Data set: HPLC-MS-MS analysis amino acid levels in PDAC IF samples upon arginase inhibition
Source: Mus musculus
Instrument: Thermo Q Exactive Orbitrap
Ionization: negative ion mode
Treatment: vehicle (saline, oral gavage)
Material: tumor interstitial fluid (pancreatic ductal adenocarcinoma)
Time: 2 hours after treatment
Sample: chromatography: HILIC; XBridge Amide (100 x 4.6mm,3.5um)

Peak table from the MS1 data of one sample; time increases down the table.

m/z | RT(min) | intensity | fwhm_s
179.1201 | 8.23 | 1.1e5 | 10
215.1167 | 8.23 | 1.1e5 | 14
178.9667 | 8.23 | 1.1e5 | 16
141.0215 | 8.23 | 8.0e4 | 17
146.9832 | 8.23 | 7.2e4 | 19
159.0775 | 8.23 | 6.1e4 | 16
197.0220 | 8.23 | 5.4e4 | 10
156.0052 | 8.23 | 5.3e4 | 52
217.0122 | 8.23 | 4.8e4 | 19
173.0457 | 8.23 | 4.2e4 | 16
152.9864 | 8.23 | 3.8e4 | 6
118.9873 | 8.23 | 2.9e4 | 11
89.0555 | 8.25 | 3.8e5 | 10
99.0086 | 8.25 | 3.2e5 | 17
295.0671 | 8.25 | 3.1e5 | 9
89.0344 | 8.25 | 2.2e5 | 14
92.9281 | 8.25 | 2.0e5 | 10
172.9581 | 8.25 | 1.8e5 | 16
118.9696 | 8.25 | 1.7e5 | 20
223.0200 | 8.25 | 1.6e5 | 19
94.9250 | 8.25 | 1.3e5 | 11
134.9436 | 8.25 | 1.2e5 | 20
108.9019 | 8.25 | 9.5e4 | 14
156.9976 | 8.25 | 9.2e4 | 19
178.0758 | 8.25 | 5.7e4 | 7
138.9876 | 8.25 | 5.7e4 | 37
304.2363 | 8.25 | 5.4e4 | 27
299.0062 | 8.25 | 4.9e4 | 9
178.0719 | 8.25 | 4.5e4 | 10
314.9802 | 8.25 | 3.9e4 | 13
120.0166 | 8.25 | 3.5e4 | 9
238.0932 | 8.27 | 4.1e5 | 13
221.0666 | 8.27 | 3.8e5 | 20
68.0142 | 8.27 | 1.8e5 | 82
120.0124 | 8.27 | 1.6e5 | 27
238.9940 | 8.27 | 1.6e5 | 20
375.1150 | 8.27 | 8.1e4 | 21
158.9951 | 8.27 | 7.1e4 | 56
261.0596 | 8.27 | 6.8e4 | 14
92.0253 | 8.27 | 5.2e4 | 14
141.0790 | 8.27 | 4.2e4 | 23
202.0724 | 8.27 | 4.2e4 | 6
197.0067 | 8.30 | 5.8e4 | 7
110.8990 | 8.30 | 5.5e4 | 21
116.9346 | 8.30 | 3.6e4 | 13
146.0249 | 8.30 | 3.6e4 | 10
140.9553 | 8.30 | 3.2e4 | 12
143.9913 | 8.30 | 3.0e4 | 9
123.0564 | 8.30 | 2.6e4 | 6
188.0565 | 8.32 | 3.5e5 | 10
308.0988 | 8.32 | 2.0e5 | 16
124.0196 | 8.32 | 1.3e5 | 24
143.0212 | 8.32 | 1.2e5 | 46
143.0717 | 8.32 | 1.1e5 | 79
156.0014 | 8.32 | 1.1e5 | 65
141.0226 | 8.32 | 9.2e4 | 16
119.9470 | 8.32 | 5.4e4 | 13
140.9719 | 8.32 | 4.0e4 | 31
254.0154 | 8.32 | 3.7e4 | 19
192.0668 | 8.32 | 3.5e4 | 9
203.0231 | 8.32 | 3.2e4 | 7
227.0041 | 8.32 | 2.9e4 | 23
297.0829 | 8.35 | 4.6e5 | 10
117.0660 | 8.35 | 2.8e5 | 6
180.0878 | 8.35 | 2.5e5 | 20
116.9844 | 8.35 | 2.2e5 | 14
207.0146 | 8.35 | 2.0e5 | 11
158.9119 | 8.35 | 1.6e5 | 46
199.0226 | 8.35 | 1.2e5 | 9
288.0759 | 8.35 | 8.9e4 | 13
244.9702 | 8.35 | 6.3e4 | 6
63.9624 | 8.35 | 6.1e4 | 16
142.0410 | 8.35 | 4.9e4 | 55
89.0219 | 8.37 | 6.9e5 | 14
89.0562 | 8.37 | 4.0e5 | 23
117.0044 | 8.37 | 1.2e5 | 11
117.0111 | 8.37 | 1.1e5 | 10
208.9346 | 8.37 | 8.8e4 | 19
100.0038 | 8.37 | 4.1e4 | 24
180.0377 | 8.37 | 4.0e4 | 11
110.0084 | 8.37 | 3.9e4 | 10
417.0259 | 8.37 | 3.4e4 | 11
117.0147 | 8.39 | 6.8e5 | 10
117.0155 | 8.39 | 5.2e5 | 6
117.0535 | 8.39 | 3.7e5 | 10
132.8680 | 8.39 | 1.2e5 | 40
117.0318 | 8.39 | 9.6e4 | 10
114.9364 | 8.39 | 6.7e4 | 67
117.6106 | 8.39 | 4.3e4 | 9
136.8630 | 8.39 | 4.0e4 | 13
108.0125 | 8.42 | 6.0e5 | 13
118.0506 | 8.42 | 4.5e5 | 7
173.0931 | 8.42 | 3.2e5 | 11
208.9859 | 8.42 | 2.2e5 | 22
123.9021 | 8.42 | 2.1e5 | 29
309.0464 | 8.42 | 2.0e5 | 10
160.9115 | 8.42 | 1.5e5 | 46
257.0432 | 8.42 | 1.2e5 | 17
210.9829 | 8.42 | 8.2e4 | 22
291.0357 | 8.42 | 7.9e4 | 9
125.8997 | 8.42 | 7.9e4 | 23
257.0279 | 8.42 | 5.8e4 | 6
201.9970 | 8.42 | 3.6e4 | 6
117.2804 | 8.42 | 3.3e4 | 7
174.9780 | 8.42 | 3.3e4 | 9
73.0528 | 8.42 | 3.2e4 | 6
132.0916 | 8.42 | 3.1e4 | 14
141.0627 | 8.42 | 3.0e4 | 20
73.0466 | 8.42 | 2.8e4 | 7
170.0436 | 8.44 | 5.6e5 | 11
146.0823 | 8.44 | 4.8e5 | 13
186.0175 | 8.44 | 4.1e5 | 13
160.0615 | 8.44 | 3.8e5 | 17
174.0504 | 8.44 | 1.2e5 | 10
365.1359 | 8.44 | 8.8e4 | 11
190.0246 | 8.44 | 8.4e4 | 10
121.0326 | 8.44 | 8.3e4 | 9
268.1037 | 8.44 | 6.4e4 | 17
167.9973 | 8.44 | 5.9e4 | 10
246.0296 | 8.44 | 5.4e4 | 10
212.0542 | 8.44 | 5.2e4 | 4
61.0202 | 8.44 | 4.2e4 | 11
188.0158 | 8.44 | 4.0e4 | 13
228.0646 | 8.44 | 2.5e4 | 13
241.0920 | 8.47 | 4.6e4 | 10
89.0012 | 8.49 | 2.0e5 | 11
89.0372 | 8.49 | 1.7e5 | 16
184.0284 | 8.49 | 1.1e5 | 11
203.9949 | 8.49 | 1.0e5 | 10
137.0355 | 8.49 | 7.9e4 | 9
169.8775 | 8.49 | 6.8e4 | 21
249.1455 | 8.49 | 6.3e4 | 6
206.1033 | 8.49 | 6.2e4 | 14
175.0725 | 8.49 | 5.3e4 | 9
310.1148 | 8.49 | 4.9e4 | 14
198.0716 | 8.49 | 3.9e4 | 11
212.0653 | 8.52 | 3.9e5 | 13
142.9986 | 8.52 | 3.0e5 | 21
228.0392 | 8.52 | 2.4e5 | 13
166.0390 | 8.52 | 2.3e5 | 9
188.0207 | 8.52 | 1.9e5 | 11
118.0458 | 8.52 | 1.6e5 | 10
89.0335 | 8.52 | 1.4e5 | 17
261.1316 | 8.52 | 1.4e5 | 10
196.0746 | 8.52 | 1.3e5 | 11
283.1136 | 8.52 | 1.3e5 | 7
291.1674 | 8.52 | 1.1e5 | 9
310.1260 | 8.52 | 1.1e5 | 11
125.0012 | 8.52 | 1.0e5 | 11
131.0593 | 8.52 | 9.9e4 | 11
116.9287 | 8.52 | 9.1e4 | 20
299.0878 | 8.52 | 9.1e4 | 10
141.0113 | 8.52 | 8.6e4 | 31
187.0420 | 8.52 | 6.3e4 | 13
203.0562 | 8.52 | 6.1e4 | 10
166.9840 | 8.52 | 5.4e4 | 66
118.0413 | 8.52 | 4.9e4 | 7
226.0123 | 8.52 | 4.7e4 | 19
190.0174 | 8.52 | 4.6e4 | 13
126.0562 | 8.52 | 4.4e4 | 10
158.9392 | 8.52 | 4.2e4 | 11
91.0507 | 8.52 | 3.9e4 | 36
210.9316 | 8.52 | 3.9e4 | 19
115.0210 | 8.52 | 3.4e4 | 10
217.0367 | 8.52 | 3.2e4 | 7
94.0519 | 8.52 | 2.6e4 | 7
303.1250 | 8.54 | 4.8e5 | 9
123.0564 | 8.54 | 1.7e5 | 7
88.0188 | 8.54 | 1.4e5 | 16
88.0637 | 8.54 | 1.4e5 | 11
88.0446 | 8.54 | 1.4e5 | 14
130.9572 | 8.54 | 1.4e5 | 17
88.0709 | 8.54 | 1.2e5 | 19
287.0761 | 8.54 | 1.1e5 | 9
118.0854 | 8.54 | 1.1e5 | 13
271.1023 | 8.54 | 9.8e4 | 10
292.0164 | 8.54 | 9.7e4 | 9
94.9806 | 8.54 | 9.2e4 | 45
88.0308 | 8.54 | 8.9e4 | 7
88.0509 | 8.54 | 8.4e4 | 11
88.1273 | 8.54 | 7.2e4 | 13
168.0361 | 8.54 | 6.6e4 | 7
88.0359 | 8.54 | 6.2e4 | 11
118.0355 | 8.54 | 5.8e4 | 8
205.0715 | 8.54 | 5.6e4 | 9
88.0474 | 8.54 | 5.5e4 | 13
257.0657 | 8.54 | 4.8e4 | 9
127.8974 | 8.54 | 3.6e4 | 17
86.0000 | 8.54 | 3.6e4 | 23
96.9696 | 8.56 | 4.2e5 | 13
118.0474 | 8.56 | 2.6e5 | 10
88.9940 | 8.56 | 2.6e5 | 29
118.0035 | 8.56 | 1.5e5 | 11
98.9667 | 8.56 | 1.4e5 | 13
91.0442 | 8.56 | 1.0e5 | 16
176.0096 | 8.56 | 7.9e4 | 10
123.0984 | 8.56 | 7.8e4 | 13
175.0013 | 8.56 | 7.6e4 | 11
118.0660 | 8.56 | 7.6e4 | 10
253.0499 | 8.56 | 6.5e4 | 13
